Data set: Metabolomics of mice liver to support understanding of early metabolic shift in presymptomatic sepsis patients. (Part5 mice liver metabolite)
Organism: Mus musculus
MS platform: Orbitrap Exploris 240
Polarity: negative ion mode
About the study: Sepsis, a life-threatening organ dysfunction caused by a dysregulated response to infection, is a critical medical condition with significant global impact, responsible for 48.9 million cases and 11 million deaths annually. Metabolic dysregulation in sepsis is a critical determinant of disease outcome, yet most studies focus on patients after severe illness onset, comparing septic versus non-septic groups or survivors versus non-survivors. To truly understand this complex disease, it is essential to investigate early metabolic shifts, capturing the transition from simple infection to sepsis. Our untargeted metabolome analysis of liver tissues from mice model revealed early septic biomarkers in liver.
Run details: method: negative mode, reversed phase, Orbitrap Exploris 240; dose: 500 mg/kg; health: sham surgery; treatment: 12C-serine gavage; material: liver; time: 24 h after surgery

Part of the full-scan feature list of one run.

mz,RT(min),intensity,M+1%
346.162,5.53,5.3e4,-
312.115,5.53,4.8e4,-
132.868,5.55,2.2e5,-
550.111,5.55,2.1e5,-
320.173,5.55,1.7e5,-
426.089,5.55,1.3e5,42
392.128,5.55,1.3e5,-
435.112,5.55,1.2e5,-
504.106,5.55,1.1e5,48
453.170,5.55,9.8e4,-
371.266,5.56,1.9e5,-
434.122,5.56,6.7e4,-
213.124,5.56,5.3e4,-
426.072,5.57,3.1e5,-
496.055,5.57,3.0e5,-
419.046,5.57,2.9e5,-
147.045,5.57,2.1e5,-
497.062,5.57,2.1e5,-
254.976,5.57,1.8e5,-
351.005,5.57,1.7e5,-
318.010,5.57,1.6e5,-
312.951,5.57,1.6e5,-
420.035,5.57,1.5e5,-
367.961,5.57,1.3e5,-
322.980,5.57,1.2e5,-
188.941,5.57,1.1e5,20
374.049,5.57,1.1e5,-
306.999,5.57,1.0e5,-
472.077,5.57,1.0e5,-
232.059,5.57,9.7e4,-
441.046,5.57,9.7e4,-
253.968,5.57,9.4e4,-
117.056,5.57,9.2e4,-
297.939,5.57,9.1e4,-
280.041,5.57,8.6e4,-
301.933,5.57,6.9e4,-
421.927,5.57,6.5e4,-
294.030,5.57,6.4e4,-
308.007,5.57,6.4e4,-
282.007,5.57,6.3e4,-
157.931,5.57,6.2e4,-
185.947,5.57,6.1e4,-
297.978,5.57,5.8e4,-
175.942,5.57,5.8e4,-
293.939,5.57,5.8e4,-
464.044,5.57,5.6e4,-
256.973,5.57,5.3e4,-
749.939,5.57,5.2e4,-
314.948,5.57,5.1e4,-
465.938,5.57,4.9e4,-
263.996,5.57,4.1e4,-
353.020,5.57,4.1e4,-
298.966,5.58,2.9e5,-
377.989,5.58,1.4e5,-
355.000,5.58,1.4e5,19
455.932,5.58,1.4e5,-
483.294,5.58,1.2e5,-
326.992,5.58,9.8e4,-
302.172,5.58,9.6e4,-
532.032,5.58,8.3e4,-
316.963,5.58,7.3e4,-
321.972,5.58,7.2e4,-
422.987,5.58,6.7e4,-
426.930,5.58,5.2e4,-
369.957,5.58,5.2e4,-
358.976,5.58,4.6e4,-
382.006,5.59,3.0e5,13
376.982,5.59,1.6e5,-
288.937,5.59,1.3e5,-
300.963,5.59,8.6e4,-
290.934,5.59,7.9e4,-
630.866,5.59,6.7e4,-
366.953,5.59,6.2e4,-
244.130,5.59,5.9e4,-
324.914,5.59,5.7e4,-
326.911,5.59,4.5e4,-
371.977,5.60,1.5e5,-
373.974,5.60,1.1e5,-
158.908,5.60,5.5e4,-
137.899,5.61,3.1e5,-
100.934,5.61,2.3e5,-
170.833,5.61,1.6e5,-
400.170,5.61,1.4e5,-
197.808,5.61,1.0e5,-
134.988,5.61,9.5e4,-
172.830,5.61,9.0e4,-
219.863,5.61,8.6e4,-
238.875,5.61,7.2e4,-
133.907,5.61,6.8e4,-
566.282,5.61,5.7e4,-
199.805,5.61,5.0e4,-
153.913,5.61,4.2e4,-
258.146,5.62,1.5e5,-
735.489,5.62,1.4e5,42
357.089,5.62,9.4e4,-
418.090,5.62,8.3e4,-
275.880,5.62,5.0e4,-
407.230,5.62,4.9e4,-
188.986,5.62,4.2e4,-
185.884,5.62,4.2e4,-
102.949,5.64,3.3e5,-
126.881,5.64,2.9e5,-
201.124,5.64,2.7e5,-
639.177,5.64,2.4e5,24
474.257,5.64,2.3e5,26
155.874,5.64,2.0e5,-
128.878,5.64,1.8e5,-
256.955,5.64,1.4e5,-
153.900,5.64,1.0e5,-
240.855,5.64,7.5e4,-
216.981,5.64,5.4e4,-
336.019,5.64,4.8e4,-
141.868,5.64,4.8e4,-
170.871,5.65,2.5e5,-
187.861,5.65,1.8e5,-
164.836,5.65,1.7e5,-
288.157,5.65,1.6e5,-
189.858,5.65,1.3e5,-
231.871,5.65,1.2e5,-
421.974,5.65,1.1e5,-
308.864,5.65,6.0e4,-
210.885,5.65,5.3e4,-
197.890,5.66,1.0e5,-
210.950,5.66,6.1e4,-
388.173,5.67,3.3e5,17
424.058,5.67,1.1e5,-
317.126,5.67,9.4e4,-
414.029,5.67,8.5e4,-
415.231,5.67,4.2e4,-
272.162,5.67,4.1e4,-
341.984,5.68,1.0e5,-
187.109,5.69,1.7e5,-
306.008,5.69,1.4e5,-
316.036,5.69,1.2e5,-
380.230,5.69,9.7e4,-
343.981,5.69,6.9e4,-
168.836,5.70,8.9e4,-
547.220,5.70,6.0e4,-
229.874,5.71,2.8e5,-
205.840,5.71,2.8e5,-
207.837,5.71,2.7e5,-
197.902,5.71,1.7e5,-
163.847,5.71,1.2e5,-
161.850,5.71,1.2e5,-
257.819,5.71,9.2e4,-
195.811,5.71,8.6e4,-
255.822,5.71,8.0e4,-
201.889,5.71,7.5e4,-
129.867,5.71,7.3e4,-
148.879,5.71,6.8e4,-
921.966,5.71,6.7e4,84
265.851,5.71,6.5e4,-
228.846,5.71,5.4e4,-
252.916,5.71,4.4e4,-
227.894,5.73,3.3e5,-
219.845,5.73,2.4e5,-
221.843,5.73,1.5e5,-
231.135,5.73,1.3e5,-
167.928,5.73,1.3e5,-
346.162,5.73,9.3e4,-
209.834,5.73,8.5e4,-
248.903,5.73,6.3e4,-
189.870,5.73,4.1e4,-
389.053,5.74,8.9e4,-
379.024,5.74,8.5e4,-
368.995,5.74,6.8e4,-
465.787,5.74,6.0e4,-
199.899,5.74,6.0e4,-
344.055,5.74,5.9e4,-
224.895,5.74,5.3e4,-
187.873,5.74,5.3e4,-
370.992,5.74,5.1e4,-
453.786,5.74,4.8e4,-
371.266,5.75,9.9e4,-
257.913,5.75,8.8e4,-
917.413,5.75,7.6e4,-
352.064,5.75,7.5e4,-
223.902,5.75,6.2e4,-
293.885,5.75,4.6e4,-
123.878,5.75,4.5e4,-
727.343,5.76,9.0e4,-
360.178,5.76,7.2e4,-
316.801,5.76,4.3e4,-
273.109,5.77,1.5e5,-
424.058,5.77,6.7e4,-
358.198,5.78,1.9e5,17
290.115,5.78,8.3e4,-
277.119,5.78,6.2e4,-
471.294,5.78,5.8e4,-
317.020,5.79,2.7e5,-
345.973,5.79,2.5e5,-
272.024,5.79,1.8e5,-
421.209,5.79,1.5e5,-
318.029,5.79,1.4e5,-
288.067,5.79,1.3e5,-
281.099,5.79,1.3e5,-
380.942,5.79,1.1e5,-
309.997,5.79,1.1e5,-
378.945,5.79,1.1e5,-
286.091,5.79,1.0e5,-
417.953,5.79,9.6e4,-
329.998,5.79,8.9e4,-
386.016,5.79,8.0e4,-
301.026,5.79,7.8e4,-
304.996,5.79,7.5e4,-
350.172,5.79,6.8e4,-
366.982,5.79,6.3e4,-
353.967,5.79,5.6e4,-
402.980,5.79,5.4e4,-
244.100,5.79,5.4e4,-
365.974,5.79,5.2e4,-
346.962,5.79,5.0e4,-
407.924,5.79,4.6e4,-
403.068,5.79,4.3e4,-
288.156,5.79,4.2e4,-
380.031,5.80,1.5e5,-
370.002,5.80,1.4e5,-
380.183,5.80,1.4e5,-
359.974,5.80,1.1e5,-
361.971,5.80,7.0e4,-
589.286,5.80,4.9e4,-
371.999,5.80,4.8e4,-
247.112,5.81,2.7e5,8
382.101,5.81,1.6e5,-
385.009,5.81,8.3e4,-
348.160,5.81,6.9e4,-
272.162,5.81,4.2e4,-
102.949,5.83,3.1e5,-
374.981,5.83,1.1e5,-
286.177,5.84,9.4e4,-
332.031,5.84,9.3e4,-
322.003,5.84,8.6e4,-
456.294,5.84,7.8e4,-
311.974,5.84,7.1e4,-
313.971,5.84,5.6e4,-
366.016,5.85,2.0e5,-
355.987,5.85,1.8e5,-
227.104,5.85,1.7e5,-
345.958,5.85,1.2e5,-
347.955,5.85,7.7e4,-
344.183,5.85,6.4e4,-
130.087,5.85,6.0e4,-
371.230,5.86,2.7e5,-
338.015,5.86,2.3e5,-
301.050,5.86,1.4e5,-
300.042,5.86,1.3e5,-
429.199,5.86,1.1e5,-
291.021,5.86,8.3e4,-
269.112,5.86,7.0e4,-
847.407,5.86,5.7e4,-
298.141,5.86,5.6e4,-
511.793,5.87,7.5e4,-
133.906,5.87,5.4e4,-
356.000,5.88,2.4e5,-
345.128,5.88,1.9e5,-
288.157,5.88,1.7e5,-
322.020,5.88,1.1e5,-
331.060,5.88,9.8e4,-
299.122,5.88,6.5e4,-
333.060,5.88,5.7e4,-
304.130,5.89,1.8e5,-
357.997,5.89,1.4e5,-
587.245,5.89,6.5e4,-
759.865,5.89,4.5e4,-
172.868,5.90,1.7e5,-
331.178,5.90,6.9e4,-
459.171,5.92,1.5e5,19
279.084,5.92,1.4e5,-
381.155,5.92,1.1e5,-
345.178,5.92,9.8e4,-
408.174,5.92,7.1e4,-
148.879,5.92,7.0e4,-
201.889,5.92,7.0e4,-
318.109,5.92,6.6e4,-
313.152,5.92,4.9e4,-
391.183,5.92,4.8e4,-
211.918,5.93,2.5e5,-
213.915,5.93,8.8e4,-
248.903,5.93,7.0e4,-
213.873,5.93,5.6e4,-
233.861,5.93,5.1e4,-
203.886,5.93,4.9e4,-
289.934,5.93,4.5e4,-
212.882,5.93,4.4e4,-
358.198,5.94,6.1e4,-
364.049,5.95,3.2e5,-
354.021,5.95,2.5e5,-
374.172,5.95,2.2e5,25
183.848,5.95,2.1e5,-
311.107,5.95,1.8e5,-
356.017,5.95,1.7e5,-
185.845,5.95,1.4e5,-
366.046,5.95,1.1e5,-
238.858,5.95,1.1e5,-
355.028,5.95,9.6e4,-
329.081,5.95,7.1e4,-
357.025,5.95,4.3e4,-
538.165,5.96,2.6e5,21
286.177,5.96,8.1e4,-
481.144,5.96,7.6e4,-
319.052,5.96,6.4e4,-
865.383,5.97,4.4e4,-
136.910,5.98,3.3e5,-
699.424,5.98,1.9e5,79
241.119,5.98,1.4e5,-
358.047,5.98,1.2e5,-
313.049,5.98,1.2e5,-
281.112,5.98,1.0e5,-
373.123,5.98,9.0e4,-
444.211,5.98,8.0e4,-
348.018,5.98,7.8e4,-
383.995,5.98,6.4e4,-
722.426,5.98,6.4e4,93
356.183,5.98,4.7e4,-
613.282,5.98,4.2e4,-
350.172,5.99,1.9e5,-
330.204,5.99,9.8e4,-
535.266,5.99,6.3e4,-
407.157,6.01,2.7e5,19
267.081,6.01,1.2e5,-
458.226,6.01,6.1e4,-
391.946,6.01,5.3e4,-
393.943,6.01,4.7e4,-
355.969,6.01,4.5e4,-
130.087,6.02,1.5e5,-
359.107,6.02,1.3e5,-
344.031,6.02,1.2e5,-
267.096,6.02,1.2e5,-
488.267,6.02,1.0e5,-
345.039,6.02,8.5e4,-
299.033,6.02,6.5e4,-
506.223,6.02,6.3e4,-
947.508,6.02,5.9e4,-
334.003,6.02,5.4e4,-
335.011,6.02,4.5e4,-
210.077,6.02,4.5e4,-
414.186,6.03,1.9e5,17
332.125,6.03,1.2e5,-
336.170,6.03,5.3e4,-
363.189,6.03,4.1e4,-
102.949,6.04,3.2e5,-
843.495,6.04,1.9e5,53
791.443,6.04,8.9e4,-
291.102,6.04,4.8e4,-
321.985,6.05,2.4e5,-
227.140,6.05,2.4e5,16
332.014,6.05,1.8e5,-
240.135,6.05,1.3e5,-
357.961,6.05,1.2e5,-
199.109,6.05,1.2e5,-
323.982,6.05,9.5e4,-
308.138,6.05,5.8e4,-
318.167,6.05,5.2e4,-
371.230,6.05,4.8e4,-
373.173,6.05,4.5e4,-
347.089,6.06,1.3e5,-
350.021,6.06,1.1e5,-
536.200,6.06,1.0e5,-
438.073,6.06,8.6e4,-
359.958,6.06,8.4e4,-
579.830,6.06,7.0e4,45
322.993,6.06,6.7e4,-
734.385,6.06,5.9e4,-
361.155,6.06,4.3e4,-
339.992,6.07,9.7e4,-
375.969,6.07,7.0e4,-
239.903,6.08,1.8e5,-
423.037,6.08,1.7e5,-
865.983,6.08,1.2e5,87
320.129,6.08,1.2e5,-
715.419,6.08,1.2e5,94
413.008,6.08,9.8e4,-
334.144,6.08,8.5e4,-
378.039,6.08,7.6e4,-
889.488,6.08,7.2e4,-
171.012,6.08,6.7e4,-
346.102,6.08,6.3e4,-
127.870,6.10,2.8e5,-
671.369,6.10,8.5e4,97
318.149,6.10,8.3e4,-
316.188,6.10,6.3e4,-
405.251,6.10,5.2e4,-
708.383,6.11,2.3e5,68
302.172,6.11,1.0e5,-
330.204,6.11,9.0e4,-
195.874,6.11,4.7e4,-
357.251,6.12,1.2e5,-
895.993,6.12,5.0e4,-
221.093,6.13,3.3e5,-
396.022,6.13,2.5e5,-
320.162,6.13,1.3e5,-
315.118,6.13,1.1e5,-
599.317,6.13,1.1e5,-
385.993,6.13,9.2e4,-
156.103,6.13,4.4e4,-
636.342,6.14,2.8e5,62
358.198,6.14,1.4e5,-
274.120,6.14,1.3e5,-
375.121,6.14,1.3e5,-
277.086,6.14,1.0e5,-
